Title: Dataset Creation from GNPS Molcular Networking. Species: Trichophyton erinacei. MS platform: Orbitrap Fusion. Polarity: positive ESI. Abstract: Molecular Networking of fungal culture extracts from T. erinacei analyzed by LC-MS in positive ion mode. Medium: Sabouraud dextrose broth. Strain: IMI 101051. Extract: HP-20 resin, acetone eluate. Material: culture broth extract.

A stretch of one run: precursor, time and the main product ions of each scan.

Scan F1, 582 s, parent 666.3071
286.1331/14
341.0661/9
353.1041/10
381.1620/22
399.1850/37
456.2021/51
457.1811/7
478.3130/6
479.4371/6
496.2511/13
535.1891/9
536.3741/8
551.2001/21
553.1371/7
563.2500/5
579.2310/18
591.2571/53
592.1871/15
620.2260/7
638.2670/18
648.2861/100
649.2441/22

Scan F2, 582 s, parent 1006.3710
381.1731/7
399.2941/18
456.0531/12
523.2220/8
551.3021/13
552.0931/5
569.2081/9
608.2521/10
626.3160/5
666.2621/8
818.3961/7
836.2831/100
837.3330/44
875.2630/5
891.1871/6
932.3701/8
960.3181/10
961.3190/6
978.3210/40
979.2900/16
988.3290/38
989.4891/16

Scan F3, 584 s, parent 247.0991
167.0511/30
168.0031/7
185.0661/6
192.0590/3
195.0780/6
219.1270/100
220.0390/31
221.0181/3

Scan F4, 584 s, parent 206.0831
178.9920/100
181.1400/43
195.0160/65
199.9320/32
203.1011/54

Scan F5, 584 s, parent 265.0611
206.1141/94
207.1250/43
208.2381/5
219.0111/18
235.0301/31
236.0660/12
237.0640/3
238.1601/3
244.8341/2
247.0281/100
248.0321/42

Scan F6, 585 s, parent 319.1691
109.0990/5
153.0201/19
164.1250/32
164.9120/5
166.0891/24
167.0721/5
181.0771/12
193.2001/5
194.1441/100
195.0961/14
209.2231/19
221.1311/13
222.1701/12
223.1341/4
235.1191/19
236.1070/4
249.0571/4
251.1661/5
263.0290/6
291.1960/45
292.1360/10
301.1410/4

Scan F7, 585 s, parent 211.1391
68.9730/5
70.0201/18
138.1071/13
155.1531/22
166.1081/4
167.0991/3
183.1841/100
184.1700/4
194.2301/11

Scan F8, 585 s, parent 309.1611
165.1631/70
166.1020/8
191.0890/2
194.1270/2
195.1891/2
211.0890/2
212.1251/76
213.1291/14
233.1611/16
240.0671/7
253.1061/34
254.1011/7
263.2650/4
281.2320/100
282.1830/21

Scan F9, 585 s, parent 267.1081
220.1461/2
221.1231/8
222.1420/2
232.1251/2
234.0721/2
238.0990/3
248.3021/4
249.0820/100
250.0481/18
251.0520/8

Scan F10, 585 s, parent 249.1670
154.1651/3
167.0401/4
204.1301/7
205.1020/3
206.1251/17
207.1590/3
219.1200/18
220.1401/52
221.1700/100
222.1200/58
231.0851/39
232.0791/25
233.1191/7
234.0740/33
235.0101/7
246.0581/3
247.0561/11

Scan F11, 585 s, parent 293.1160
221.1100/3
231.0981/3
234.0891/20
235.0261/3
247.1190/39
248.0960/100
249.0741/94
250.0400/17
250.8811/2
264.1090/3
265.0681/13
274.1000/3
275.0911/24
276.1091/5

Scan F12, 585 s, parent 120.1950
78.9810/5
91.1140/8
91.8850/5
94.0100/16
103.0220/100
104.0841/24
105.0690/10

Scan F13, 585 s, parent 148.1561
67.0150/3
82.0740/5
91.0371/10
94.0020/64
95.1191/4
108.0951/2
119.0981/11
120.1021/100
121.0731/11
123.9681/3
131.0451/55
132.1511/4
133.1091/57
134.1260/4

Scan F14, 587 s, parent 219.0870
149.0750/2
176.0520/14
191.0731/5
192.1621/11
203.9850/4
214.1211/35
215.0561/46
216.0621/100
217.0411/19

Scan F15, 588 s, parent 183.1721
69.9871/6
127.1591/13
138.1271/91
139.0771/7
155.1581/100
156.0650/8

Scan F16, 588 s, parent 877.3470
387.2301/3
388.2520/2
406.1470/8
415.2050/9
463.1690/11
464.0831/3
543.4190/3
560.4451/4
561.3620/2
612.3320/4
640.3130/10
641.2001/3
702.4070/3
730.3021/22
731.3000/6
832.1620/2
849.3311/100
850.4570/29
860.4611/2

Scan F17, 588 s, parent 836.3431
267.9980/6
286.1421/9
341.1681/11
381.1670/8
382.1790/10
399.1960/100
400.0911/18
420.1840/7
438.1581/7
456.1790/60
457.4891/9
551.2141/32
579.3071/5
648.3010/9
666.3270/76
703.3870/14
721.2371/40
722.2680/8
723.1760/6
739.1890/7
808.4131/13
818.3591/25

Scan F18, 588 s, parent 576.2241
351.1611/8
387.1031/7
405.1710/16
406.0840/7
422.2251/6
449.2431/6
459.0011/6
461.2061/9
462.1371/9
463.1970/7
477.2271/20
479.1790/12
505.2570/7
507.2770/6
530.2401/13
532.2161/8
539.1520/8
548.2291/33
549.2571/14
557.2470/14
558.2750/100
559.2341/45

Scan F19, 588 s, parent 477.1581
321.2890/2
333.0991/3
335.1111/7
336.0881/4
352.2681/10
361.0961/31
362.1660/4
379.0481/6
380.1680/49
381.1201/13
396.1780/3
404.2331/12
406.0451/28
420.1631/6
421.2300/6
431.1160/3
432.1311/43
433.1441/7
449.2310/100
450.1391/35
459.1581/79
460.1300/13

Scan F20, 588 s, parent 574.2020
285.7420/13
387.0210/42
401.1000/16
446.0811/14
459.0540/38
460.1990/13
515.2291/12
517.2180/11
520.3431/14
521.4661/11
527.1760/22
528.1191/16
538.1201/55
539.1111/34
540.0530/23
543.3680/13
546.1321/27
547.2181/37
556.1221/100
557.1770/75
558.2601/13
565.9501/26

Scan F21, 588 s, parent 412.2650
271.2590/3
299.1941/26
300.0691/3
367.2071/11
369.1901/2
384.2131/100
385.2131/12
394.1920/8
395.1481/5

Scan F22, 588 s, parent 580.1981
241.9380/4
280.0660/6
284.0320/8
297.2761/7
435.9740/5
446.3411/12
448.1050/7
459.9950/5
464.1021/7
467.3101/22
468.0380/5
495.3400/5
534.3351/8
536.1780/14
544.2391/17
545.0911/6
545.7980/4
551.3510/6
552.1221/25
562.1301/100
563.1151/44
564.6241/7

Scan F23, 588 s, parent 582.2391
283.1530/19
450.3491/19
455.0150/19
467.1160/16
468.2270/30
516.1940/26
521.0290/12
523.2471/20
526.3680/16
528.1460/24
535.2310/23
536.3801/16
537.3630/16
546.3071/43
547.0340/16
553.0771/29
554.2421/41
555.1960/35
563.2551/55
564.1430/100
565.1431/51
573.4920/19

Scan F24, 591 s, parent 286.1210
116.0461/68
143.0600/15
171.0971/100
172.0961/9
173.1391/29
189.1081/8
268.1421/4

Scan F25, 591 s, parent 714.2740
543.1530/13
551.9011/16
599.3271/100
600.2151/54
624.0960/14
624.9410/20
628.0870/31
640.1540/22
644.0450/15
648.2920/20
655.5890/14
657.0721/24
670.4211/15
677.5881/25
678.2130/38
679.1981/19
685.3290/18
686.4070/48
687.2751/22
695.3050/60
696.2371/82
697.2720/59

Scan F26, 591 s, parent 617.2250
336.1331/5
373.0070/4
424.1420/7
431.2591/10
447.0710/26
448.0690/13
452.1771/33
470.1511/7
488.4600/5
500.1801/5
540.7380/5
542.1880/10
542.9720/7
554.0870/5
555.1741/6
560.2621/10
571.1791/32
572.2090/6
589.2571/100
590.2700/49
599.2250/77
600.0860/12

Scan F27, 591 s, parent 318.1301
120.0861/34
143.0511/6
171.0551/100
172.0731/5
273.1241/12
290.1381/26
291.1100/3

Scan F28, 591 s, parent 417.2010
259.9671/4
272.0511/3
304.1441/6
318.1941/32
319.0681/5
326.1071/5
332.1880/40
333.1461/8
342.1821/4
351.1501/4
369.1091/3
370.1391/7
372.1071/17
374.1571/9
375.2780/5
381.1580/3
388.1741/18
389.1931/100
390.1760/20
398.0880/19
399.1641/58
400.0950/17

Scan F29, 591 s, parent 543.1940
188.0820/9
300.1800/10
345.1730/9
373.1451/7
385.1601/9
396.1891/8
411.0381/7
430.1240/11
470.1810/9
472.0980/30
473.2041/8
477.2891/19
498.2131/38
499.1880/11
507.1591/24
514.2881/15
515.2471/100
516.2161/25
524.2040/27
525.2261/37
526.1570/27
534.2271/10

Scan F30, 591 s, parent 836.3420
284.0280/9
286.0980/9
296.0820/8
341.1831/13
399.2251/100
400.1640/20
438.1730/10
456.2831/48
457.0990/7
477.1011/5
551.1531/12
664.2250/9
666.3391/57
667.3860/28
721.3280/51
722.3201/19
723.1431/7
724.1840/6
739.3070/7
777.9160/5
807.5331/9
819.4191/10
